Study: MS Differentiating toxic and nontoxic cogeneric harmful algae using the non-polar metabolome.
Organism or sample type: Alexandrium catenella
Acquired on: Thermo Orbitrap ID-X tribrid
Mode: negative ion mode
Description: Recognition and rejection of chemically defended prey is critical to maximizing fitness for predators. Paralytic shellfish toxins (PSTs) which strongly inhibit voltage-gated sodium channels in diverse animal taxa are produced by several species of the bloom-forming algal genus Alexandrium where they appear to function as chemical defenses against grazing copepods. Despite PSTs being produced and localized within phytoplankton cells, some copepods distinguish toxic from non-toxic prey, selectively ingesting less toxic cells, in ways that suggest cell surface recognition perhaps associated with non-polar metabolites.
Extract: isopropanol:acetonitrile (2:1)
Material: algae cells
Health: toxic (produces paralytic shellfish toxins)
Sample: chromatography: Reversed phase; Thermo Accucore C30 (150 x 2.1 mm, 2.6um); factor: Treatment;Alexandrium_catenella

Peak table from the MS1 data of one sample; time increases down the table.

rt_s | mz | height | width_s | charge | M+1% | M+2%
144 | 349.241 | 4.6e5 | 3 | - | - | -
144 | 297.244 | 3.5e5 | 3 | - | - | -
144 | 443.302 | 2.9e5 | 3 | - | - | -
144 | 785.426 | 2.8e5 | 2 | - | - | -
144 | 844.507 | 2.7e5 | 3 | 1 | 67 | -
144 | 173.435 | 2.6e5 | 10 | - | - | -
144 | 431.332 | 2.4e5 | 3 | - | - | -
144 | 413.247 | 2.0e5 | 3 | - | - | -
144 | 293.176 | 1.9e5 | 9 | - | - | -
144 | 777.446 | 1.9e5 | 5 | 1 | 64 | -
144 | 863.417 | 1.6e5 | 3 | - | - | -
144 | 805.488 | 1.5e5 | 3 | - | - | -
144 | 622.435 | 1.4e5 | 3 | - | - | -
144 | 685.370 | 1.2e5 | 4 | - | - | -
144 | 968.596 | 9.9e4 | 12 | - | - | -
144 | 505.337 | 9.4e4 | 3 | - | - | -
144 | 537.324 | 8.8e4 | 4 | - | - | -
144 | 585.364 | 4.4e5 | 3 | 1 | 25 | -
144 | 939.536 | 4.4e5 | 3 | 1 | 53 | 24
144 | 889.499 | 4.3e5 | 4 | 1 | 52 | -
144 | 430.195 | 4.1e5 | 3 | 1 | 46 | -
144 | 842.491 | 4.0e5 | 3 | 1 | 61 | -
144 | 829.397 | 3.9e5 | 2 | - | - | -
144 | 457.333 | 3.8e5 | 3 | - | - | -
144 | 779.462 | 3.5e5 | 3 | 1 | 42 | -
144 | 757.420 | 3.5e5 | 2 | - | - | -
144 | 481.300 | 3.1e5 | 3 | - | - | -
144 | 606.441 | 3.1e5 | 3 | 1 | 50 | -
144 | 783.457 | 3.0e5 | 3 | - | - | -
144 | 837.537 | 2.8e5 | 3 | - | - | -
144 | 475.344 | 2.8e5 | 2 | - | - | -
144 | 427.201 | 2.7e5 | 3 | - | - | -
144 | 299.259 | 2.6e5 | 2 | - | - | -
144 | 786.428 | 2.4e5 | 3 | - | - | -
144 | 909.526 | 2.2e5 | 3 | 1 | 48 | -
144 | 781.428 | 2.0e5 | 3 | - | - | -
144 | 781.478 | 2.0e5 | 4 | - | - | -
144 | 553.389 | 2.0e5 | 3 | - | - | -
144 | 765.446 | 1.9e5 | 3 | - | - | -
144 | 835.498 | 1.9e5 | 2 | 1 | 44 | -
144 | 1030.639 | 1.9e5 | 4 | 2 | 100 | -
144 | 509.362 | 1.8e5 | 2 | - | - | -
144 | 825.480 | 1.7e5 | 7 | - | - | -
144 | 845.527 | 1.5e5 | 3 | - | - | -
144 | 933.481 | 1.5e5 | 4 | 1 | 66 | -
144 | 465.336 | 1.5e5 | 3 | - | - | -
144 | 685.466 | 1.3e5 | 3 | - | - | -
144 | 463.343 | 9.5e4 | 3 | - | - | -
144 | 655.443 | 8.1e4 | 5 | - | - | -
145 | 604.425 | 4.4e5 | 4 | 1 | 42 | -
145 | 929.494 | 4.3e5 | 4 | 1 | 36 | -
145 | 325.184 | 4.2e5 | 3 | - | - | -
145 | 786.387 | 4.1e5 | 2 | 1 | 54 | -
145 | 911.484 | 4.0e5 | 4 | 1 | 38 | -
145 | 787.427 | 3.7e5 | 3 | 1 | 44 | 42
145 | 707.420 | 3.7e5 | 3 | 1 | 27 | -
145 | 877.499 | 3.6e5 | 3 | 1 | 44 | -
145 | 997.810 | 3.2e5 | 3 | 1 | 70 | -
145 | 895.489 | 3.0e5 | 3 | 1 | 31 | -
145 | 831.503 | 3.0e5 | 3 | - | - | -
145 | 702.462 | 2.9e5 | 4 | - | - | -
145 | 1053.520 | 2.7e5 | 7 | - | - | -
145 | 700.446 | 2.6e5 | 3 | 1 | 55 | -
145 | 884.509 | 2.5e5 | 4 | 2 | 109 | -
145 | 687.337 | 2.4e5 | 2 | - | - | -
145 | 829.524 | 2.4e5 | 3 | 1 | 39 | -
145 | 641.391 | 2.3e5 | 3 | - | - | -
145 | 784.427 | 2.3e5 | 3 | - | - | -
145 | 861.502 | 2.1e5 | 5 | 1 | 42 | -
145 | 473.293 | 2.1e5 | 3 | - | - | -
145 | 701.428 | 2.0e5 | 6 | - | - | -
145 | 1009.609 | 2.0e5 | 7 | - | - | -
145 | 831.457 | 1.9e5 | 3 | - | - | -
145 | 455.192 | 1.9e5 | 3 | - | - | -
145 | 623.506 | 1.8e5 | 3 | - | - | -
145 | 807.452 | 1.7e5 | 2 | - | - | -
145 | 597.413 | 1.7e5 | 3 | - | - | -
145 | 861.514 | 1.6e5 | 3 | 1 | 55 | 87
145 | 665.355 | 1.6e5 | 5 | - | - | -
145 | 380.281 | 1.6e5 | 2 | - | - | -
145 | 863.472 | 1.5e5 | 3 | - | - | -
145 | 895.554 | 1.5e5 | 3 | - | - | -
145 | 993.614 | 1.1e5 | 7 | - | - | -
145 | 369.301 | 1.1e5 | 2 | - | - | -
145 | 905.531 | 1.1e5 | 3 | - | - | -
145 | 849.514 | 1.1e5 | 3 | - | - | -
145 | 927.493 | 1.0e5 | 7 | - | - | -
145 | 735.433 | 9.9e4 | 4 | - | - | -
145 | 1851.115 | 9.2e4 | 10 | - | - | -
145 | 833.506 | 8.5e4 | 7 | - | - | -
145 | 801.494 | 8.2e4 | 4 | - | - | -
145 | 821.473 | 3.7e5 | 2 | - | - | -
145 | 527.339 | 3.3e5 | 3 | - | - | -
145 | 803.508 | 3.2e5 | 3 | - | - | -
145 | 869.575 | 2.2e5 | 4 | 1 | 87 | -
145 | 285.244 | 2.1e5 | 3 | - | - | -
145 | 339.254 | 1.5e5 | 6 | - | - | -
145 | 689.448 | 1.4e5 | 3 | - | - | -
145 | 255.233 | 1.3e5 | 3 | - | - | -
145 | 1724.521 | 1.3e5 | 3 | - | - | -
145 | 717.397 | 1.1e5 | 4 | - | - | -
145 | 599.380 | 9.8e4 | 6 | - | - | -
145 | 428.270 | 9.2e4 | 8 | - | - | -
145 | 609.400 | 8.2e4 | 4 | - | - | -
146 | 909.578 | 4.0e5 | 8 | 1 | 28 | -
146 | 618.364 | 2.5e5 | 3 | - | - | -
146 | 542.363 | 2.3e5 | 2 | - | - | -
146 | 883.590 | 2.0e5 | 3 | - | - | -
146 | 671.372 | 1.6e5 | 3 | - | - | -
146 | 683.355 | 1.4e5 | 3 | - | - | -
146 | 863.436 | 1.4e5 | 8 | - | - | -
146 | 616.349 | 1.2e5 | 3 | - | - | -
146 | 685.407 | 9.9e4 | 2 | - | - | -
146 | 455.386 | 8.7e4 | 2 | - | - | -
146 | 402.271 | 8.0e4 | 3 | - | - | -
146 | 953.531 | 4.5e5 | 2 | 1 | 67 | -
146 | 1008.606 | 4.1e5 | 6 | - | - | -
146 | 552.392 | 3.8e5 | 4 | - | - | -
146 | 665.406 | 2.8e5 | 7 | 1 | 53 | -
146 | 811.489 | 2.2e5 | 3 | - | - | -
146 | 715.418 | 2.0e5 | 4 | 1 | 35 | -
146 | 992.611 | 2.0e5 | 4 | - | - | -
146 | 1251.826 | 1.9e5 | 3 | 1 | 106 | -
146 | 1297.623 | 1.8e5 | 3 | 1 | 102 | -
146 | 1729.037 | 1.6e5 | 6 | - | - | -
146 | 438.267 | 1.6e5 | 7 | - | - | -
146 | 441.370 | 1.5e5 | 4 | - | - | -
146 | 894.586 | 1.3e5 | 5 | - | - | -
146 | 1047.554 | 1.2e5 | 4 | - | - | -
146 | 376.271 | 1.2e5 | 4 | - | - | -
146 | 755.381 | 1.2e5 | 4 | - | - | -
146 | 471.333 | 1.1e5 | 4 | - | - | -
146 | 731.413 | 1.0e5 | 8 | - | - | -
146 | 613.395 | 9.9e4 | 8 | - | - | -
146 | 218.989 | 8.4e4 | 13 | - | - | -
147 | 746.470 | 1.8e5 | 4 | 1 | 36 | -
147 | 653.344 | 1.5e5 | 3 | - | - | -
147 | 937.608 | 1.1e5 | 8 | - | - | -
147 | 192.989 | 1.0e5 | 8 | - | - | -
147 | 702.431 | 9.9e4 | 9 | - | - | -
147 | 621.377 | 9.9e4 | 4 | - | - | -
147 | 449.270 | 9.3e4 | 3 | - | - | -
147 | 1466.974 | 9.3e4 | 11 | - | - | -
147 | 204.989 | 9.0e4 | 14 | - | - | -
147 | 939.473 | 8.5e4 | 4 | - | - | -
147 | 280.983 | 8.3e4 | 8 | - | - | -
147 | 174.956 | 7.8e4 | 11 | - | - | -
147 | 1071.549 | 2.7e5 | 2 | 1 | 45 | -
147 | 1022.575 | 2.7e5 | 3 | 1 | 50 | -
147 | 972.583 | 2.2e5 | 4 | - | - | -
147 | 827.517 | 2.0e5 | 4 | 1 | 44 | -
147 | 868.522 | 1.9e5 | 3 | 1 | 59 | -
147 | 1265.982 | 1.3e5 | 7 | - | - | -
147 | 975.583 | 1.2e5 | 3 | - | - | -
147 | 923.478 | 9.1e4 | 14 | - | - | -
147 | 831.488 | 8.0e4 | 3 | - | - | -
147 | 465.018 | 7.7e4 | 13 | - | - | -
148 | 867.559 | 1.3e5 | 3 | - | - | -
148 | 695.453 | 1.1e5 | 4 | - | - | -
148 | 826.533 | 1.0e5 | 3 | - | - | -
148 | 889.451 | 9.9e4 | 9 | 1 | 81 | -
148 | 899.584 | 9.2e4 | 3 | - | - | -
148 | 565.011 | 8.4e4 | 7 | - | - | -
148 | 209.004 | 8.1e4 | 8 | - | - | -
148 | 910.614 | 7.8e4 | 2 | - | - | -
149 | 970.627 | 1.5e5 | 3 | 1 | 72 | -
149 | 299.259 | 1.4e5 | 3 | - | - | -
149 | 441.203 | 9.0e4 | 3 | - | - | -
149 | 893.583 | 4.0e5 | 15 | - | - | -
149 | 929.359 | 3.9e5 | 3 | 1 | 57 | 22
149 | 299.099 | 2.6e5 | 13 | - | - | -
149 | 405.268 | 2.2e5 | 3 | - | - | -
149 | 842.528 | 1.3e5 | 3 | - | - | -
149 | 455.014 | 1.1e5 | 16 | - | - | -
149 | 273.017 | 1.1e5 | 7 | - | - | -
149 | 419.032 | 8.9e4 | 9 | - | - | -
150 | 842.422 | 3.2e5 | 3 | 1 | 42 | -
150 | 930.574 | 2.8e5 | 4 | 1 | 70 | -
150 | 905.579 | 2.6e5 | 3 | 1 | 57 | -
150 | 683.416 | 2.5e5 | 6 | 1 | 42 | -
150 | 789.493 | 2.5e5 | 4 | 1 | 55 | -
150 | 485.349 | 1.8e5 | 3 | - | - | -
150 | 862.569 | 1.6e5 | 11 | 1 | 54 | -
150 | 259.002 | 1.4e5 | 16 | - | - | -
150 | 291.008 | 1.4e5 | 8 | - | - | -
150 | 808.477 | 1.3e5 | 4 | - | - | -
150 | 345.104 | 1.2e5 | 13 | - | - | -
150 | 1135.571 | 1.1e5 | 3 | 1 | 75 | -
150 | 916.541 | 1.1e5 | 6 | - | - | -
150 | 358.994 | 9.8e4 | 4 | - | - | -
150 | 216.989 | 8.1e4 | 3 | - | - | -
150 | 417.017 | 7.9e4 | 11 | - | - | -
150 | 387.026 | 7.9e4 | 8 | - | - | -
150 | 595.421 | 4.7e5 | 4 | 1 | 28 | -
150 | 742.444 | 2.4e5 | 4 | 1 | 47 | -
150 | 659.391 | 1.8e5 | 4 | 1 | 38 | -
150 | 936.606 | 1.7e5 | 7 | - | - | -
150 | 373.010 | 1.4e5 | 104 | - | - | -
150 | 341.004 | 1.4e5 | 9 | - | - | -
150 | 513.381 | 1.3e5 | 3 | - | - | -
